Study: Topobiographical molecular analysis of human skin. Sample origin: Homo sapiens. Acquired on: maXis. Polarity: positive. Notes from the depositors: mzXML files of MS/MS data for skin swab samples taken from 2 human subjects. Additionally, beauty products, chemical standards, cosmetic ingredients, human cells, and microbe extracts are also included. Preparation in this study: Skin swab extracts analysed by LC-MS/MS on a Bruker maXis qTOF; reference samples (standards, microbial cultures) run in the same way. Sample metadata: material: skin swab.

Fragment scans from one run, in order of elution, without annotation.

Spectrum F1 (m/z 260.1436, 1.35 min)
- 109.0402 | 57
- 109.0651 | 61
- 125.0925 | 125
- 132.1007 | 111
- 135.0567 | 68
- 142.9743 | 70
- 143.1057 | 295
- 164.1494 | 54
- 171.0834 | 177
- 173.9951 | 57
- 179.0853 | 54
- 180.0900 | 999
- 181.0542 | 118
- 181.0943 | 59
- 182.0836 | 134
- 189.0948 | 73
- 199.0602 | 75
- 199.0829 | 59
- 217.0715 | 204
- 227.0539 | 59
- 242.0385 | 54
- 243.0308 | 118
- 244.1135 | 57
- 245.0726 | 98
- 245.0830 | 70
- 258.0988 | 64
- 258.2488 | 150
- 260.1407 | 134

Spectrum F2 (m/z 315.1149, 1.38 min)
- 105.0320 | 200
- 106.0360 | 60
- 138.0700 | 46
- 149.0592 | 999
- 150.0605 | 101
- 157.0809 | 193
- 171.0807 | 46
- 180.0955 | 63
- 182.0373 | 48
- 183.0988 | 77
- 184.1028 | 51
- 188.0028 | 60
- 189.1248 | 46
- 198.9863 | 68
- 202.0211 | 55
- 205.0674 | 48
- 207.0652 | 46
- 222.0133 | 48
- 227.0839 | 51
- 233.0546 | 48
- 244.9703 | 53
- 255.1528 | 51
- 260.0445 | 53
- 273.0924 | 51
- 279.2376 | 63
- 313.1245 | 48

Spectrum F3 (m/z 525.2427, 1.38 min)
- 105.0336 | 40
- 119.0506 | 52
- 173.9977 | 40
- 176.1126 | 44
- 225.1078 | 40
- 229.1137 | 44
- 233.0759 | 46
- 242.0818 | 52
- 255.1179 | 48
- 261.0778 | 40
- 263.0862 | 46
- 296.0891 | 42
- 330.1052 | 46
- 337.1041 | 137
- 347.1318 | 40
- 348.1368 | 42
- 363.1350 | 42
- 364.9216 | 42
- 365.1355 | 999
- 366.1370 | 239
- 367.1434 | 69
- 369.1191 | 44
- 381.0860 | 58
- 385.1096 | 44
- 386.1249 | 37
- 387.1528 | 48
- 509.2446 | 44

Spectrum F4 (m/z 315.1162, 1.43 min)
- 105.0331 | 155
- 106.0342 | 82
- 107.0522 | 54
- 107.1448 | 36
- 125.0930 | 41
- 149.0591 | 999
- 150.0638 | 148
- 153.0563 | 45
- 157.0838 | 101
- 165.0115 | 36
- 168.0362 | 45
- 175.0719 | 37
- 183.1027 | 54
- 237.0170 | 43
- 237.0659 | 49
- 256.7909 | 37
- 259.0931 | 41
- 260.1470 | 49
- 261.1870 | 45
- 272.2597 | 41
- 276.0177 | 49
- 279.1579 | 37
- 283.0345 | 37
- 283.1013 | 37
- 286.1267 | 45
- 291.0849 | 41
- 295.1900 | 37
- 299.2654 | 39

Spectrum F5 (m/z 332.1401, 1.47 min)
- 105.0328 | 342
- 106.0384 | 46
- 113.1281 | 46
- 120.0788 | 55
- 129.0213 | 51
- 148.8965 | 44
- 149.0587 | 999
- 150.0625 | 185
- 151.0586 | 46
- 152.0425 | 58
- 175.1429 | 58
- 183.1036 | 44
- 191.0599 | 53
- 201.9532 | 44
- 203.1296 | 44
- 215.1005 | 60
- 233.0363 | 49
- 245.1102 | 49
- 251.1071 | 46
- 269.1508 | 46
- 272.0648 | 58
- 281.1643 | 67
- 289.0988 | 35
- 291.0406 | 49
- 293.0078 | 53
- 309.1580 | 46

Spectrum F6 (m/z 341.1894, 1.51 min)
- 105.0329 | 634
- 107.0481 | 55
- 157.0498 | 70
- 159.1045 | 57
- 163.0746 | 999
- 164.0769 | 44
- 165.0881 | 55
- 181.0488 | 50
- 181.0820 | 757
- 182.0873 | 120
- 183.0985 | 608
- 184.1011 | 203
- 201.1206 | 57
- 209.0726 | 50
- 213.0730 | 68
- 223.0424 | 60
- 225.1030 | 47
- 255.0480 | 52
- 257.2435 | 60
- 259.9995 | 60
- 263.0991 | 50
- 269.1412 | 60
- 295.0977 | 52
- 298.3100 | 60
- 321.1079 | 52
- 323.0688 | 52
- 339.1120 | 141
- 339.2780 | 55

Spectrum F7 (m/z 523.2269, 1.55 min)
- 110.0682 | 54
- 181.0863 | 48
- 199.0634 | 48
- 215.9821 | 45
- 226.0096 | 43
- 236.0996 | 41
- 262.0618 | 48
- 313.2055 | 48
- 335.0871 | 54
- 337.1037 | 104
- 338.1127 | 56
- 349.1150 | 41
- 365.1357 | 999
- 366.1320 | 197
- 367.0973 | 43
- 367.1381 | 56
- 370.9892 | 43
- 372.1005 | 41
- 381.0461 | 45
- 428.1028 | 54
- 431.1605 | 43
- 464.2147 | 41
- 499.4933 | 50

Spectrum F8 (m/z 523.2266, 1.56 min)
- 145.1074 | 56
- 152.0450 | 58
- 154.9763 | 53
- 203.0368 | 58
- 208.0849 | 48
- 211.0926 | 71
- 221.0043 | 48
- 232.9150 | 48
- 253.1339 | 48
- 280.0987 | 51
- 289.1005 | 51
- 333.1645 | 58
- 337.1039 | 154
- 338.0919 | 48
- 353.0637 | 48
- 365.1342 | 999
- 366.1351 | 296
- 367.1108 | 48
- 367.1421 | 116
- 409.0877 | 51
- 434.2000 | 51
- 515.1253 | 48

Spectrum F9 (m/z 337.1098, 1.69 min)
- 125.0974 | 149
- 136.0728 | 164
- 151.0439 | 172
- 167.1122 | 142
- 179.0698 | 134
- 180.0923 | 149
- 181.0811 | 999
- 182.0720 | 186
- 195.0618 | 276
- 214.0927 | 142
- 217.0761 | 149
- 217.1317 | 194
- 224.0708 | 172
- 233.0878 | 246
- 242.0105 | 172
- 248.0861 | 164
- 257.0954 | 321
- 261.9232 | 164
- 272.1075 | 216
- 278.0427 | 149
- 294.3228 | 164
- 321.0828 | 157
- 323.1703 | 179

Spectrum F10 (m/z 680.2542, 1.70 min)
- 173.0835 | 50
- 201.0106 | 48
- 208.1077 | 50
- 219.0519 | 50
- 275.1297 | 55
- 319.1158 | 64
- 337.1035 | 447
- 338.1074 | 262
- 339.1093 | 48
- 353.1107 | 50
- 363.1271 | 90
- 365.1340 | 999
- 366.1379 | 259
- 367.1349 | 38
- 368.1372 | 45
- 409.1277 | 45
- 460.0387 | 55
- 463.0499 | 48
- 491.0905 | 76
- 521.5116 | 69
- 535.9528 | 45
- 537.8323 | 45
- 543.5972 | 48
- 589.5721 | 55
- 602.1219 | 64

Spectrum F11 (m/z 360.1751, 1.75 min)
- 90.1170 | 48
- 105.0335 | 435
- 113.0901 | 52
- 131.0504 | 45
- 134.0442 | 59
- 163.0745 | 999
- 164.0768 | 207
- 177.0927 | 50
- 183.0988 | 45
- 195.0488 | 48
- 200.0562 | 78
- 216.1310 | 48
- 228.1065 | 55
- 230.0444 | 62
- 231.0949 | 50
- 258.0508 | 50
- 264.1319 | 52
- 273.0956 | 59
- 275.0423 | 48
- 276.0308 | 48
- 277.0193 | 62
- 282.1520 | 59
- 299.0727 | 62
- 305.0851 | 48
- 315.0799 | 52
- 325.0781 | 62
- 355.0799 | 48
- 357.1885 | 57

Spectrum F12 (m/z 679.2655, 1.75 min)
- 113.0732 | 51
- 242.9951 | 54
- 284.1258 | 61
- 315.0940 | 59
- 316.1147 | 49
- 337.1049 | 492
- 338.1088 | 159
- 339.1202 | 81
- 341.0453 | 47
- 355.8633 | 49
- 365.1349 | 999
- 366.1370 | 255
- 367.1446 | 39
- 372.0044 | 51
- 386.1401 | 54
- 405.1163 | 49
- 440.9329 | 56
- 492.0472 | 61
- 513.0092 | 49
- 536.2429 | 49
- 558.7150 | 73
- 563.6130 | 47
- 564.9117 | 47
- 573.9304 | 47
- 586.3279 | 56
- 603.6207 | 49

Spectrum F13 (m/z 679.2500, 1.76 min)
- 159.0342 | 64
- 241.1453 | 69
- 251.0976 | 59
- 253.1084 | 59
- 271.0591 | 48
- 277.0524 | 48
- 303.0881 | 56
- 317.1371 | 51
- 337.1032 | 589
- 338.1089 | 120
- 348.0198 | 69
- 348.3574 | 66
- 364.9632 | 61
- 365.1360 | 999
- 365.9323 | 48
- 366.1363 | 257
- 367.1379 | 163
- 389.0522 | 54
- 400.1376 | 48
- 414.0162 | 59
- 441.8936 | 54
- 471.1322 | 48
- 477.0281 | 59
- 478.1490 | 54
- 519.1172 | 56
- 521.6297 | 54
- 585.5579 | 69
- 676.8300 | 61

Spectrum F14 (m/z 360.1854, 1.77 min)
- 105.0324 | 414
- 106.0367 | 50
- 162.9644 | 45
- 163.0750 | 999
- 164.0774 | 119
- 166.0704 | 47
- 181.0781 | 47
- 182.1123 | 47
- 199.0940 | 40
- 200.9683 | 54
- 218.0879 | 67
- 221.0811 | 47
- 225.1137 | 47
- 229.0684 | 56
- 243.0540 | 43
- 261.0841 | 54

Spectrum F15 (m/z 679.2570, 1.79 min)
- 110.0660 | 52
- 166.0550 | 50
- 183.0310 | 72
- 187.0606 | 50
- 219.0166 | 57
- 219.1108 | 60
- 232.0297 | 70
- 254.0202 | 60
- 276.0043 | 75
- 285.0245 | 47
- 301.0149 | 62
- 304.0961 | 50
- 312.1365 | 75
- 337.1051 | 519
- 337.1695 | 70
- 338.1028 | 122
- 347.0228 | 65
- 349.1556 | 57
- 365.1340 | 999
- 366.1379 | 250
- 448.0585 | 60
- 503.4330 | 62
- 562.2450 | 62
- 574.0208 | 57
- 591.1373 | 55
- 594.2156 | 72
- 604.5539 | 55
- 608.1914 | 55

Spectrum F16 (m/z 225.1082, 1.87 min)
- 91.0536 | 60
- 93.0718 | 79
- 105.0335 | 60
- 107.0859 | 65
- 109.1024 | 57
- 113.9717 | 68
- 123.0782 | 68
- 125.0929 | 60
- 127.9756 | 60
- 129.0529 | 57
- 131.9737 | 73
- 136.0426 | 63
- 137.9578 | 71
- 141.0905 | 63
- 141.9568 | 112
- 149.0567 | 63
- 150.1314 | 60
- 152.0792 | 65
- 155.9727 | 82
- 159.0818 | 63
- 169.0789 | 65
- 177.9747 | 76
- 195.0764 | 71
- 205.0160 | 63
- 207.0958 | 163
- 209.1579 | 84
- 223.0947 | 120
- 225.1095 | 999

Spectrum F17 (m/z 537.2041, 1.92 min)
- 98.9762 | 52
- 99.0059 | 44
- 102.0557 | 48
- 120.0811 | 42
- 127.0418 | 46
- 181.0970 | 57
- 188.0612 | 52
- 197.0085 | 52
- 222.0785 | 44
- 225.1092 | 182
- 251.0663 | 48
- 265.1411 | 42
- 283.0244 | 42
- 284.0555 | 44
- 296.1027 | 42
- 301.0531 | 54
- 311.1470 | 42
- 337.1037 | 999
- 338.1078 | 241
- 338.1903 | 46
- 350.6955 | 48
- 361.0580 | 42
- 365.1316 | 67
- 377.1375 | 46
- 381.1209 | 42
- 388.1745 | 52
- 465.2433 | 44
- 496.0157 | 50

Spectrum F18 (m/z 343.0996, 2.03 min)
- 105.0327 | 643
- 110.0337 | 43
- 116.0715 | 43
- 123.0451 | 73
- 125.0263 | 43
- 138.0349 | 45
- 139.0435 | 112
- 140.0463 | 41
- 141.0480 | 54
- 142.0889 | 47
- 153.0515 | 43
- 155.0678 | 45
- 155.1173 | 41
- 163.0734 | 999
- 164.0749 | 60
- 165.0516 | 43
- 181.0481 | 279
- 197.0485 | 41
- 199.0620 | 45
- 203.0367 | 41
- 210.0972 | 99
- 224.1036 | 41
- 244.0344 | 45
- 252.0910 | 58
- 260.1469 | 47
- 302.0368 | 51
- 326.0909 | 67
- 341.1591 | 60

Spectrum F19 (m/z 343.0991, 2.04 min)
- 105.0328 | 707
- 106.0364 | 122
- 108.0180 | 53
- 109.0298 | 53
- 110.0380 | 65
- 127.0373 | 60
- 142.0510 | 55
- 145.1026 | 60
- 155.0679 | 57
- 163.0353 | 100
- 163.0756 | 999
- 164.0778 | 100
- 175.0378 | 57
- 181.0490 | 452
- 182.0936 | 67
- 193.0452 | 167
- 197.0699 | 62
- 199.0566 | 112
- 206.0423 | 62
- 207.0738 | 62
- 217.0206 | 57
- 223.0573 | 96
- 235.0596 | 55
- 238.0435 | 55
- 257.1097 | 62
- 325.0895 | 177
- 326.0901 | 103
- 341.1565 | 55

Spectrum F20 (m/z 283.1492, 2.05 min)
- 105.0326 | 69
- 123.0755 | 36
- 124.0523 | 41
- 125.0997 | 45
- 132.9991 | 36
- 135.1122 | 35
- 143.1146 | 38
- 149.1321 | 36
- 151.0294 | 35
- 153.1232 | 40
- 167.0815 | 35
- 171.0937 | 68
- 171.1197 | 35
- 183.0150 | 38
- 187.1097 | 40
- 191.1040 | 36
- 201.0389 | 46
- 211.0696 | 43
- 223.0931 | 35
- 224.0115 | 43
- 224.0988 | 35
- 229.1167 | 35
- 240.9850 | 41
- 251.0915 | 64
- 267.1066 | 36
- 281.1012 | 36
- 281.1371 | 119
- 283.1507 | 999

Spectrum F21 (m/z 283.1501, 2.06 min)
- 107.0933 | 38
- 116.0630 | 40
- 117.0933 | 40
- 123.0512 | 38
- 125.0574 | 46
- 131.1086 | 42
- 133.0999 | 53
- 144.0889 | 44
- 166.0380 | 40
- 170.9532 | 40
- 172.1067 | 46
- 173.1647 | 60
- 188.0872 | 42
- 189.0892 | 44
- 219.1362 | 55
- 220.0978 | 42
- 221.0781 | 42
- 223.0810 | 48
- 228.0825 | 48
- 230.0263 | 44
- 235.0925 | 40
- 242.0777 | 73
- 247.2439 | 40
- 248.1074 | 40
- 265.0180 | 40
- 265.1349 | 110
- 281.1404 | 71
- 283.1503 | 999

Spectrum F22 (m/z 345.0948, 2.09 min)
- 105.0329 | 504
- 106.0354 | 56
- 123.0428 | 93
- 139.0763 | 58
- 147.0405 | 78
- 163.0419 | 108
- 163.0737 | 999
- 164.0765 | 180
- 165.0184 | 71
- 165.0590 | 134
- 171.0971 | 76
- 178.0562 | 91
- 181.0474 | 89
- 183.0648 | 80
- 190.0527 | 58
- 193.0496 | 320
- 194.0525 | 74
- 199.0294 | 78
- 204.0976 | 56
- 223.0533 | 84
- 235.0601 | 74
- 253.0769 | 54
- 283.1916 | 54
- 299.0935 | 71
- 304.9844 | 58
- 327.0811 | 84
- 343.1086 | 89
- 345.0972 | 195

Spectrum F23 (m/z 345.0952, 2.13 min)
- 105.0334 | 662
- 119.0831 | 70
- 120.0636 | 88
- 123.0430 | 200
- 123.0777 | 70
- 127.0417 | 82
- 147.0391 | 100
- 163.0360 | 112
- 163.0739 | 999
- 164.0787 | 355
- 165.0548 | 158
- 171.0980 | 103
- 177.0576 | 128
- 183.0673 | 140
- 185.0810 | 158
- 193.0494 | 264
- 194.0561 | 103
- 195.0558 | 197
- 205.0446 | 109
- 205.1243 | 73
- 223.0573 | 197
- 238.0618 | 97
- 254.1027 | 73
- 317.1025 | 118
- 327.0835 | 128
- 330.1052 | 79
- 343.1113 | 128
- 345.0952 | 146

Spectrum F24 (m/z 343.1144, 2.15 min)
- 103.0563 | 45
- 105.0331 | 422
- 106.0375 | 119
- 122.0388 | 47
- 123.0446 | 47
- 128.0521 | 59
- 153.0493 | 49
- 154.0643 | 49
- 163.0345 | 55
- 163.0742 | 999
- 164.0757 | 182
- 171.0953 | 49
- 181.0526 | 90
- 183.0664 | 86
- 184.0647 | 45
- 185.0814 | 45
- 193.0493 | 65
- 211.0926 | 63
- 217.0381 | 55
- 230.0957 | 45
- 249.1179 | 47
- 250.0717 | 53
- 256.1509 | 45
- 259.0515 | 45
- 265.1120 | 57
- 317.0925 | 63
- 327.0851 | 47
- 341.1529 | 102

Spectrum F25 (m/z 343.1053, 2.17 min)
- 104.1105 | 77
- 105.0327 | 532
- 106.0347 | 53
- 109.0298 | 63
- 123.0066 | 53
- 125.0559 | 118
- 126.0376 | 56
- 127.0364 | 53
- 139.0394 | 81
- 140.0417 | 53
- 153.0518 | 139
- 155.0654 | 58
- 156.0722 | 60
- 163.0746 | 999
- 164.0797 | 56
- 172.1053 | 60
- 181.0493 | 256
- 185.0794 | 330
- 193.0852 | 109
- 201.1319 | 58
- 221.0546 | 79
- 251.0820 | 67
- 256.8419 | 58
- 262.9991 | 56
- 285.1120 | 58
- 301.0116 | 56
- 318.1152 | 53
- 341.1514 | 95

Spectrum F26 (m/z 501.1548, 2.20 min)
- 109.0672 | 54
- 137.0976 | 49
- 173.9584 | 49
- 184.0708 | 60
- 187.0635 | 52
- 201.0953 | 47
- 228.0376 | 52
- 237.0231 | 47
- 239.1306 | 52
- 241.0158 | 54
- 241.1412 | 90
- 242.1455 | 74
- 245.1743 | 54
- 246.1916 | 49
- 257.1033 | 47
- 261.0618 | 47
- 279.0317 | 47
- 281.1078 | 47
- 281.1334 | 58
- 283.1224 | 49
- 283.1529 | 152
- 284.1459 | 52
- 299.1113 | 56
- 301.0791 | 49
- 322.1705 | 52
- 373.1443 | 65
- 377.2070 | 58
- 501.1557 | 999

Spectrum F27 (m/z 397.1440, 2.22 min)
- 95.0870 | 42
- 105.0681 | 40
- 120.0810 | 56
- 123.0423 | 47
- 125.0596 | 51
- 137.0556 | 40
- 155.0802 | 51
- 160.9605 | 44
- 167.0696 | 127
- 169.0824 | 62
- 172.1040 | 49
- 187.0633 | 42
- 188.9825 | 44
- 197.1172 | 42
- 209.0770 | 999
- 210.0804 | 186
- 210.1173 | 42
- 211.0813 | 56
- 213.1152 | 60
- 221.0769 | 65
- 223.0482 | 47
- 235.0924 | 44
- 251.1239 | 109
- 296.0913 | 47
- 311.0661 | 55
- 345.1291 | 65
- 395.1620 | 58
- 397.1462 | 780

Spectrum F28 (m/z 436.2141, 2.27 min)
- 103.0522 | 95
- 109.0277 | 95
- 115.0509 | 81
- 122.0787 | 81
- 123.0416 | 91
- 133.0642 | 317
- 137.0595 | 478
- 163.0380 | 84
- 165.0902 | 331
- 175.1113 | 88
- 179.0053 | 88
- 183.1000 | 151
- 189.0891 | 88
- 197.1088 | 84
- 229.0732 | 91
- 239.0886 | 165
- 239.1242 | 109
- 241.0434 | 84
- 257.1370 | 999
- 258.1434 | 208
- 267.1161 | 179
- 289.0699 | 95
- 305.1475 | 95
- 313.0609 | 84
- 337.1109 | 95
- 354.0878 | 84
- 356.1034 | 106
- 371.1075 | 88

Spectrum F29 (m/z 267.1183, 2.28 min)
- 95.0850 | 69
- 109.1024 | 82
- 111.0464 | 79
- 116.0651 | 75
- 118.0850 | 69
- 121.0590 | 79
- 136.0427 | 82
- 143.0811 | 85
- 147.0995 | 88
- 153.8694 | 75
- 154.0766 | 92
- 160.0462 | 102
- 161.0892 | 72
- 173.0940 | 69
- 186.9682 | 72
- 191.1039 | 69
- 198.1150 | 72
- 208.0991 | 75
- 213.0468 | 79
- 215.1442 | 75
- 221.0810 | 69
- 223.0635 | 69
- 226.0513 | 72
- 247.1334 | 95
- 248.1230 | 88
- 251.0850 | 79
- 265.1416 | 82
- 267.1194 | 999

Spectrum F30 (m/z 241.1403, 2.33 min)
- 91.0556 | 82
- 105.0662 | 114
- 109.0644 | 123
- 125.0597 | 130
- 125.0927 | 82
- 129.0915 | 79
- 132.1002 | 496
- 133.0587 | 82
- 133.1046 | 196
- 137.0964 | 89
- 141.0919 | 104
- 149.0976 | 92
- 160.9910 | 212
- 163.0745 | 171
- 165.0926 | 117
- 174.9758 | 95
- 183.1038 | 120
- 187.0771 | 107
- 189.0911 | 85
- 197.1281 | 234
- 213.0814 | 92
- 221.0244 | 126
- 223.0918 | 120
- 225.1064 | 92
- 239.0353 | 114
- 239.0864 | 272
- 239.1286 | 117
- 241.1400 | 999

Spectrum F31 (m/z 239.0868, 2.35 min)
- 91.0519 | 428
- 95.0871 | 428
- 99.0486 | 571
- 105.0337 | 428
- 105.0683 | 428
- 107.0893 | 408
- 111.0864 | 550
- 124.0812 | 469
- 131.0437 | 449
- 137.0627 | 489
- 139.0296 | 449
- 146.0574 | 449
- 149.8273 | 449
- 155.0729 | 530
- 163.0703 | 795
- 164.0807 | 428
- 171.0782 | 428
- 177.1299 | 428
- 179.1053 | 836
- 184.0332 | 489
- 192.9472 | 428
- 193.0826 | 550
- 194.0451 | 489
- 198.9949 | 469
- 205.1302 | 489
- 221.0771 | 489
- 221.1142 | 449
- 239.0897 | 999

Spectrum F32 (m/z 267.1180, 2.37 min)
- 97.0660 | 55
- 103.0563 | 70
- 104.0577 | 50
- 105.0314 | 48
- 105.0723 | 68
- 107.0130 | 57
- 121.0590 | 55
- 127.0417 | 48
- 147.0850 | 55
- 157.0472 | 48
- 161.0935 | 101
- 165.9756 | 63
- 167.1037 | 50
- 175.0771 | 59
- 180.0736 | 59
- 184.8943 | 50
- 194.1308 | 52
- 209.1131 | 201
- 210.1115 | 50
- 213.1201 | 68
- 221.0367 | 50
- 221.1254 | 59
- 225.0459 | 55
- 233.0393 | 50
- 249.1468 | 92
- 263.0893 | 50
- 265.1006 | 267
- 267.1187 | 999

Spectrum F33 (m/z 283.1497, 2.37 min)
- 107.0863 | 119
- 110.9710 | 74
- 115.0584 | 69
- 123.0401 | 87
- 123.0808 | 111
- 125.0507 | 66
- 127.0394 | 64
- 135.0788 | 98
- 149.0955 | 119
- 153.0921 | 66
- 167.0998 | 109
- 179.0665 | 77
- 183.1413 | 64
- 189.0847 | 98
- 189.1329 | 69
- 191.1104 | 74
- 207.0708 | 69
- 207.1038 | 103
- 209.1167 | 146
- 241.0134 | 111
- 244.0561 | 69
- 248.1355 | 98
- 249.1473 | 276
- 265.1413 | 193
- 267.1564 | 132
- 277.0312 | 103
- 281.1339 | 233
- 283.1516 | 999

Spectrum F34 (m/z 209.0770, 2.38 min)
- 95.0874 | 35
- 107.0858 | 31
- 109.0628 | 61
- 112.9061 | 31
- 125.0995 | 31
- 135.0783 | 64
- 141.0998 | 35
- 143.0168 | 36
- 143.0834 | 34
- 149.0587 | 75
- 149.0941 | 60
- 151.1122 | 31
- 153.0531 | 53
- 153.0919 | 51
- 161.1344 | 41
- 163.1115 | 39
- 165.0911 | 38
- 167.1097 | 35
- 169.1166 | 49
- 179.0690 | 51
- 181.0877 | 56
- 189.1272 | 50
- 193.0554 | 31
- 194.0502 | 31
- 197.0081 | 31
- 207.0988 | 67
- 207.1347 | 39
- 209.0777 | 999

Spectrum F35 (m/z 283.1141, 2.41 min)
- 115.0562 | 28
- 119.0851 | 31
- 123.0788 | 28
- 128.0609 | 48
- 153.1278 | 46
- 157.0645 | 37
- 167.0889 | 36
- 177.0580 | 28
- 181.1234 | 31
- 182.2033 | 29
- 183.1022 | 44
- 187.1101 | 50
- 191.1119 | 30
- 193.0809 | 43
- 200.0363 | 29
- 205.1203 | 41
- 209.0837 | 37
- 211.0923 | 39
- 221.1137 | 31
- 225.1071 | 29
- 233.0816 | 46
- 249.1501 | 38
- 264.1587 | 32
- 265.1415 | 153
- 267.1614 | 61
- 273.0919 | 30
- 281.1368 | 303
- 283.1140 | 999

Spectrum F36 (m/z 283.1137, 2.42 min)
- 91.0556 | 66
- 97.0649 | 62
- 107.0850 | 55
- 111.1156 | 57
- 127.0710 | 59
- 141.0976 | 62
- 149.0664 | 64
- 154.0969 | 62
- 165.0880 | 80
- 169.0815 | 91
- 187.1096 | 62
- 198.0506 | 59
- 203.1104 | 55
- 207.0994 | 80
- 209.0856 | 123
- 209.1128 | 68
- 213.1194 | 55
- 223.0097 | 55
- 248.0980 | 80
- 249.1086 | 89
- 251.1323 | 59
- 264.9921 | 55
- 265.1407 | 308
- 266.1471 | 73
- 267.1210 | 103
- 281.1016 | 114
- 281.1334 | 321
- 283.1145 | 999

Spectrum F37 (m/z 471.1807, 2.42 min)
- 123.0496 | 44
- 137.0184 | 45
- 155.0663 | 42
- 180.0435 | 64
- 191.0682 | 84
- 209.0779 | 124
- 243.0843 | 195
- 259.0770 | 39
- 267.1129 | 39
- 282.1384 | 39
- 283.1091 | 41
- 283.1486 | 73
- 284.1498 | 42
- 292.0658 | 41
- 294.0500 | 44
- 315.1152 | 56
- 334.0977 | 39
- 379.1632 | 45
- 384.2437 | 39
- 396.2814 | 39
- 400.8857 | 41
- 404.2404 | 48
- 421.1400 | 58
- 453.1016 | 44
- 453.7028 | 41
- 468.1808 | 42
- 468.2393 | 55
- 471.1823 | 999

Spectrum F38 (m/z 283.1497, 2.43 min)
- 104.0781 | 20
- 123.0434 | 30
- 126.0979 | 23
- 129.9807 | 21
- 134.0397 | 22
- 145.1027 | 34
- 148.0754 | 20
- 177.1325 | 20
- 189.0866 | 28
- 191.1060 | 43
- 192.0589 | 22
- 195.0989 | 20
- 209.0772 | 30
- 213.0963 | 21
- 223.0900 | 22
- 223.1307 | 26
- 227.0360 | 21
- 235.0012 | 20
- 240.9973 | 20
- 247.1319 | 27
- 249.1490 | 29
- 263.1282 | 22
- 265.1417 | 144
- 266.1408 | 34
- 267.1229 | 43
- 281.0983 | 60
- 281.1340 | 171
- 283.1501 | 999

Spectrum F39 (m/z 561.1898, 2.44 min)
- 125.0619 | 67
- 141.0694 | 76
- 157.0673 | 73
- 173.0523 | 67
- 191.0381 | 73
- 199.0032 | 70
- 242.1376 | 79
- 265.0722 | 85
- 281.0912 | 70
- 281.1246 | 73
- 284.1646 | 103
- 288.1009 | 79
- 297.1335 | 100
- 305.1114 | 70
- 323.1313 | 70
- 328.1382 | 76
- 337.1030 | 76
- 365.1347 | 145
- 369.1572 | 73
- 381.1715 | 79
- 385.1605 | 73
- 389.1554 | 70
- 463.1916 | 82
- 468.6718 | 70
- 501.2055 | 88
- 517.0225 | 97
- 521.2715 | 79
- 561.1922 | 999

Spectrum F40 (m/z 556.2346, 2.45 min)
- 103.0584 | 85
- 148.0101 | 81
- 153.0560 | 163
- 167.0732 | 103
- 181.0890 | 85
- 193.0836 | 116
- 213.1312 | 85
- 241.0723 | 81
- 241.1391 | 81
- 255.1656 | 85
- 265.1380 | 106
- 281.1353 | 175
- 282.1262 | 81
- 283.1510 | 150
- 288.1035 | 166
- 297.1231 | 116
- 311.1443 | 160
- 347.1471 | 999
- 349.1485 | 138
- 365.1368 | 122
- 366.1305 | 125
- 376.1439 | 91
- 393.1550 | 91
- 413.2523 | 85
- 433.0989 | 85
- 443.9023 | 94
- 455.1653 | 94
- 553.2961 | 88

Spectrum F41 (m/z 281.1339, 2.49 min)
- 106.0384 | 24
- 121.0634 | 40
- 137.0626 | 23
- 138.0957 | 23
- 158.0563 | 26
- 167.0686 | 32
- 183.1062 | 31
- 187.1034 | 32
- 205.1238 | 25
- 207.1052 | 32
- 208.1451 | 24
- 210.0972 | 24
- 223.0941 | 29
- 223.1299 | 28
- 227.0419 | 24
- 229.1257 | 40
- 232.1601 | 24
- 241.1053 | 30
- 245.2286 | 24
- 247.1310 | 38
- 251.0781 | 54
- 264.1178 | 30
- 265.1408 | 249
- 266.1438 | 32
- 268.0920 | 24
- 279.1163 | 109
- 279.1760 | 34
- 281.1350 | 999

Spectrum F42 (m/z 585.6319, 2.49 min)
- 129.1020 | 47
- 144.0641 | 66
- 186.1198 | 53
- 215.1035 | 49
- 217.0809 | 63
- 237.1363 | 52
- 253.0909 | 67
- 283.1507 | 157
- 284.1510 | 67
- 297.1621 | 58
- 298.1769 | 67
- 323.1155 | 64
- 323.1465 | 75
- 337.1071 | 97
- 353.1786 | 71
- 365.1379 | 89
- 366.1500 | 69
- 391.1772 | 75
- 481.7322 | 80
- 497.2340 | 50
- 500.2666 | 49
- 504.2748 | 69
- 505.2906 | 49
- 522.3204 | 52
- 580.2873 | 91
- 581.2842 | 91
- 583.7650 | 49
- 585.6350 | 999

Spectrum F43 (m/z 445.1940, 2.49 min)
- 131.0852 | 53
- 135.0821 | 100
- 145.0571 | 53
- 147.0538 | 64
- 147.1140 | 53
- 151.0758 | 58
- 159.0777 | 104
- 169.0816 | 58
- 187.1121 | 53
- 193.0845 | 66
- 205.0674 | 53
- 209.1144 | 80
- 211.0782 | 58
- 213.1128 | 60
- 219.1392 | 60
- 245.1321 | 71
- 247.1322 | 266
- 261.0649 | 58
- 263.1470 | 75
- 265.1431 | 999
- 266.1434 | 204
- 271.0330 | 58
- 277.0591 | 55
- 292.1203 | 58
- 315.0236 | 60
- 322.3632 | 58
- 364.0562 | 55
- 434.1296 | 55

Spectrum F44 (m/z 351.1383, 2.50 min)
- 118.0851 | 71
- 119.0875 | 65
- 137.0626 | 74
- 151.0967 | 79
- 161.0085 | 62
- 161.0741 | 62
- 165.0523 | 71
- 165.0932 | 62
- 173.1542 | 65
- 179.1119 | 68
- 191.1122 | 68
- 192.0423 | 68
- 200.0563 | 65
- 204.2198 | 62
- 209.1128 | 62
- 219.1256 | 65
- 220.0713 | 68
- 235.0285 | 74
- 249.0635 | 77
- 289.1614 | 85
- 290.1697 | 82
- 297.1162 | 68
- 301.1807 | 77
- 313.0611 | 68
- 314.1526 | 88
- 315.1788 | 65
- 348.2202 | 71
- 351.1395 | 999

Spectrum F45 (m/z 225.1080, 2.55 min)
- 99.0490 | 113
- 100.9919 | 68
- 101.0579 | 51
- 108.0872 | 45
- 109.0664 | 104
- 119.0896 | 49
- 121.1006 | 51
- 122.0673 | 43
- 122.1047 | 53
- 123.0784 | 100
- 131.9783 | 51
- 139.1116 | 49
- 141.9633 | 57
- 144.0555 | 47
- 149.0958 | 81
- 151.1099 | 49
- 157.9879 | 45
- 162.1432 | 49
- 179.1411 | 45
- 189.0919 | 77
- 193.0851 | 47
- 195.0321 | 47
- 205.0994 | 45
- 207.0668 | 59
- 207.0937 | 100
- 207.1370 | 94
- 223.0914 | 79
- 225.1095 | 999

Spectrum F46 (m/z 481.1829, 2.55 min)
- 122.0348 | 165
- 137.0583 | 999
- 138.0639 | 96
- 139.0669 | 107
- 151.0727 | 122
- 152.0572 | 107
- 193.0583 | 101
- 194.0722 | 177
- 205.0580 | 96
- 221.0556 | 122
- 222.0623 | 125
- 225.1070 | 151
- 237.0902 | 127
- 239.0705 | 110
- 239.1319 | 96
- 249.0990 | 119
- 250.0590 | 113
- 251.1201 | 125
- 253.0846 | 162
- 254.0921 | 104
- 268.1056 | 98
- 279.1757 | 96
- 283.1530 | 122
- 285.1104 | 188
- 297.1103 | 463
- 315.1212 | 794
- 316.1263 | 371
- 463.1740 | 151

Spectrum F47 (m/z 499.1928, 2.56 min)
- 122.0519 | 88
- 137.0593 | 759
- 138.0611 | 270
- 147.0416 | 134
- 153.0739 | 91
- 169.1229 | 88
- 179.0639 | 109
- 186.0532 | 76
- 195.0821 | 91
- 211.0744 | 97
- 225.0809 | 88
- 225.1049 | 88
- 265.1442 | 88
- 271.0973 | 999
- 272.1031 | 194
- 273.1083 | 167
- 281.1077 | 82
- 288.1479 | 76
- 314.2053 | 79
- 331.0846 | 79
- 337.1316 | 79
- 342.1917 | 79
- 347.1932 | 82
- 399.1281 | 76
- 451.1681 | 109
- 488.9385 | 85
- 496.2739 | 128
- 497.2411 | 91

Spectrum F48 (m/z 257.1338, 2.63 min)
- 91.0536 | 45
- 99.0443 | 42
- 111.0793 | 101
- 127.0761 | 42
- 131.0834 | 47
- 135.0820 | 42
- 141.0598 | 45
- 141.0889 | 49
- 145.0187 | 51
- 159.0767 | 44
- 159.1345 | 52
- 163.0724 | 86
- 181.0928 | 51
- 181.1182 | 45
- 187.1149 | 45
- 193.1126 | 44
- 195.1026 | 47
- 203.1379 | 56
- 207.1365 | 87
- 219.0978 | 56
- 221.1534 | 126
- 223.0979 | 119
- 231.0525 | 47
- 239.1251 | 68
- 239.1636 | 75
- 240.1305 | 73
- 255.1146 | 45
- 257.1340 | 999

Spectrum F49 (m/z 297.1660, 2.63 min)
- 123.1149 | 77
- 126.0931 | 66
- 127.1153 | 69
- 134.0994 | 69
- 139.0762 | 74
- 143.1049 | 89
- 154.0766 | 66
- 165.0879 | 110
- 178.0896 | 69
- 185.0403 | 74
- 187.0986 | 161
- 189.0754 | 74
- 191.1029 | 66
- 196.0829 | 77
- 208.0818 | 66
- 217.1423 | 227
- 219.2108 | 87
- 230.0607 | 74
- 237.0884 | 100
- 237.1912 | 69
- 254.0866 | 97
- 257.2446 | 164
- 263.1255 | 89
- 279.1202 | 100
- 281.1401 | 171
- 295.1169 | 148
- 295.1487 | 135
- 297.1663 | 999

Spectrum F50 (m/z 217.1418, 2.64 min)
- 95.0844 | 79
- 97.1008 | 138
- 107.0815 | 129
- 113.0959 | 206
- 115.0552 | 97
- 125.0956 | 188
- 127.0788 | 61
- 131.0505 | 81
- 131.1046 | 146
- 151.0720 | 79
- 153.0494 | 59
- 154.0373 | 107
- 155.1097 | 81
- 156.0598 | 75
- 160.9859 | 91
- 161.0927 | 107
- 163.0448 | 71
- 163.0744 | 79
- 179.1075 | 87
- 185.1171 | 113
- 189.0901 | 63
- 196.0799 | 89
- 197.0464 | 67
- 199.0621 | 59
- 199.0944 | 117
- 202.0607 | 73
- 215.0365 | 59
- 217.1431 | 999

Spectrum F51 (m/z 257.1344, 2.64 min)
- 99.0440 | 128
- 107.0872 | 134
- 111.0402 | 64
- 111.0806 | 107
- 112.0881 | 69
- 115.0393 | 77
- 117.0536 | 77
- 119.0832 | 64
- 121.1018 | 64
- 123.0771 | 118
- 125.0572 | 112
- 127.0732 | 125
- 133.0862 | 69
- 137.0999 | 69
- 159.0824 | 115
- 168.0723 | 72
- 179.1111 | 136
- 193.1156 | 83
- 199.0941 | 96
- 206.0879 | 72
- 219.1933 | 83
- 223.1265 | 160
- 225.1422 | 96
- 233.0759 | 67
- 237.1485 | 67
- 240.1616 | 115
- 255.1210 | 80
- 257.1339 | 999
